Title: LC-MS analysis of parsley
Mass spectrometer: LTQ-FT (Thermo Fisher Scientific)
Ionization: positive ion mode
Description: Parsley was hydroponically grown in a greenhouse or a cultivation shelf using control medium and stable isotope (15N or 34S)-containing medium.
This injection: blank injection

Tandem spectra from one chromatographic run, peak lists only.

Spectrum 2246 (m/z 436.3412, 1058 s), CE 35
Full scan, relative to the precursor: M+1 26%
390.8954 = 999;
391.7856 = 57;
394.8361 = 60;
417.7749 = 87

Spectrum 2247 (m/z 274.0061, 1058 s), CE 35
94.9835 = 90;
149.0789 = 85;
163.0444 = 123;
170.8978 = 104;
173.0420 = 190;
177.0796 = 84;
186.1095 = 86;
190.0084 = 84;
217.1748 = 138;
218.1847 = 137;
228.0405 = 133;
231.1323 = 132;
232.9051 = 999;
234.2652 = 85;
240.2325 = 91;
245.0955 = 246;
246.1459 = 101;
256.1286 = 730

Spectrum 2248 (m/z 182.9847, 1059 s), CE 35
141.8795 = 999;
164.9646 = 31

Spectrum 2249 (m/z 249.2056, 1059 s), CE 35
114.9837 = 291;
117.0352 = 191;
134.9867 = 47;
172.9853 = 999;
175.0458 = 147;
189.1009 = 42;
193.1553 = 56;
203.2005 = 72;
205.0541 = 44;
208.0871 = 52;
208.9922 = 48;
221.0646 = 99;
231.0047 = 295

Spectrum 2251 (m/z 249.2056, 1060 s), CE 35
101.0633 = 46;
114.0590 = 55;
114.9617 = 179;
116.9868 = 133;
122.9143 = 41;
161.1734 = 51;
173.0404 = 999;
175.0442 = 50;
191.1674 = 58;
192.9264 = 83;
203.0794 = 128;
205.1821 = 53;
207.9580 = 107;
208.8952 = 76;
221.0063 = 56;
231.1320 = 245

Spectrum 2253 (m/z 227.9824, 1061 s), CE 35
171.1440 = 33;
186.9445 = 999;
204.8676 = 33;
210.0603 = 160

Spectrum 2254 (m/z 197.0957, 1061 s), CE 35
104.9487 = 999;
118.9416 = 328;
179.0560 = 62

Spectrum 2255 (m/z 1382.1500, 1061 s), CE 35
1318.0723 = 999;
1348.4573 = 442

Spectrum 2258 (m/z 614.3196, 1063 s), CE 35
236.0824 = 77;
347.2234 = 160;
355.2484 = 288;
372.2459 = 118;
464.2999 = 143;
486.2445 = 249;
554.2791 = 343;
555.5958 = 161;
566.3615 = 154;
567.7063 = 578;
570.4255 = 361;
573.1816 = 169;
573.8431 = 125;
576.6120 = 246;
577.6889 = 569;
588.2151 = 261;
595.9102 = 999;
596.7191 = 722

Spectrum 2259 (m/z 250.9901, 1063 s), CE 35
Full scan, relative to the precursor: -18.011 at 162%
117.0294 = 139;
136.0695 = 102;
157.1545 = 55;
174.9138 = 370;
180.1026 = 156;
180.9756 = 96;
193.0453 = 68;
195.0523 = 50;
205.0759 = 97;
208.9164 = 546;
209.9926 = 727;
215.0148 = 61;
223.0654 = 106;
227.1345 = 125;
228.0234 = 109;
232.9458 = 999;
234.0659 = 78;
235.0984 = 156

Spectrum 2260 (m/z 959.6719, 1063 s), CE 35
834.8139 = 229;
835.5679 = 246;
908.4861 = 471;
913.0353 = 277;
928.8853 = 999;
931.2802 = 291;
941.5790 = 463;
946.2986 = 125;
946.9929 = 520

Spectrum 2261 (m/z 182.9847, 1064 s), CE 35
141.8671 = 999;
164.9887 = 34
